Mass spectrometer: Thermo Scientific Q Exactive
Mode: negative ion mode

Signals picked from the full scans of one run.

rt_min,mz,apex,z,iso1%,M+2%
1.26,231.087,4.6e5,-,-,-
1.27,116.929,1.7e6,-,-,-
1.27,259.119,1.2e6,1,14,-
1.27,215.092,7.6e5,-,-,-
1.27,160.935,6.6e5,-,-,-
1.27,233.103,5.1e5,-,-,-
1.28,217.003,7.4e6,1,7,1
1.29,123.902,2.8e6,-,-,-
1.29,125.899,8.5e5,-,-,-
1.29,155.874,6.2e5,-,-,-
1.30,141.017,6.8e7,1,4,1
1.30,83.025,6.3e6,1,4,-
1.30,223.020,1.8e6,1,6,-
1.30,112.986,1.6e6,-,-,-
1.30,87.009,1.4e6,-,-,-
1.30,145.051,1.3e6,1,7,-
1.30,125.900,1.2e6,-,-,-
1.30,158.939,1.1e6,-,-,-
1.30,187.097,6.9e5,-,-,-
1.30,299.006,6.7e5,-,-,-
1.30,234.976,6.4e5,-,-,-
1.30,177.077,6.0e5,-,-,-
1.30,146.908,5.6e5,-,-,-
1.30,201.077,5.2e5,-,-,-
1.30,147.947,4.6e5,-,-,-
1.30,127.897,4.4e5,-,-,-
1.30,137.024,4.1e5,-,-,-
1.30,144.045,4.0e5,-,-,-
1.30,110.976,4.0e5,-,-,-
1.30,127.040,4.0e5,-,-,-
1.30,314.946,3.9e5,-,-,-
1.30,173.045,3.7e5,-,-,-
1.30,129.019,3.6e5,-,-,-
1.30,92.975,3.6e5,-,-,-
1.30,138.988,3.5e5,-,-,-
1.31,115.040,2.3e6,-,-,-
1.31,201.025,2.0e6,1,6,14
1.31,105.989,1.3e6,-,-,-
1.31,159.066,8.9e5,1,10,-
1.31,217.976,7.4e5,-,-,-
